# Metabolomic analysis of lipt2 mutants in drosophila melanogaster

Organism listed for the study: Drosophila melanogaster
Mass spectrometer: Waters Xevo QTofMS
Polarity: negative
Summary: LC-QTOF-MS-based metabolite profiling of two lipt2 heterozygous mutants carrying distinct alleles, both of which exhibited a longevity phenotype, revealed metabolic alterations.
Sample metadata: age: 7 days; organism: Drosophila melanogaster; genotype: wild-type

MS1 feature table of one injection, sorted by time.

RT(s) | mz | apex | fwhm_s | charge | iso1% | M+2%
169 | 215.058 | 9.1e0 | 6 | - | - | -
170 | 314.985 | 2.0e0 | 6 | - | - | -
171 | 219.081 | 9.1e0 | 7 | - | - | -
171 | 170.831 | 4.1e0 | 6 | - | - | -
173 | 158.061 | 1.0e1 | 6 | - | - | -
173 | 156.105 | 4.1e0 | 4 | - | - | -
173 | 240.972 | 1.4e1 | 5 | - | - | -
173 | 130.055 | 5.1e0 | 4 | - | - | -
174 | 144.049 | 1.1e1 | 5 | - | - | -
175 | 96.970 | 5.8e0 | 16 | - | - | -
175 | 103.037 | 2.0e0 | 8 | - | - | -
180 | 128.965 | 8.1e0 | 6 | - | - | -
180 | 223.021 | 4.1e0 | 8 | - | - | -
181 | 142.023 | 1.1e1 | 4 | - | - | -
181 | 422.070 | 4.1e0 | 8 | - | - | -
181 | 102.959 | 4.1e0 | 6 | - | - | -
181 | 87.043 | 3.0e0 | 10 | - | - | -
185 | 61.017 | 4.1e0 | 4 | - | - | -
188 | 60.017 | 7.1e0 | 8 | - | - | -
188 | 78.958 | 6.1e0 | 9 | - | - | -
189 | 114.056 | 3.0e0 | 8 | - | - | -
189 | 203.995 | 4.1e0 | 13 | - | - | -
191 | 96.973 | 6.2e0 | 8 | - | - | -
192 | 240.970 | 8.1e0 | 4 | - | - | -
192 | 89.025 | 8.7e0 | 8 | - | - | -
194 | 118.918 | 1.1e1 | 22 | - | - | -
194 | 128.962 | 7.1e0 | 6 | - | - | -
194 | 61.019 | 3.0e0 | 6 | - | - | -
194 | 70.946 | 3.0e0 | 5 | - | - | -
194 | 87.008 | 2.0e0 | 6 | - | - | -
195 | 87.044 | 5.0e0 | 3 | - | - | -
196 | 89.022 | 9.9e0 | 5 | - | - | -
196 | 188.978 | 9.1e0 | 7 | - | - | -
197 | 142.025 | 1.1e1 | 8 | - | - | -
198 | 240.975 | 1.3e1 | 6 | - | - | -
198 | 158.991 | 8.1e0 | 7 | - | - | -
200 | 133.049 | 1.4e1 | 6 | - | - | -
201 | 201.027 | 7.1e0 | 8 | - | - | -
202 | 299.000 | 6.7e0 | 9 | - | - | -
203 | 157.989 | 3.0e0 | 7 | - | - | -
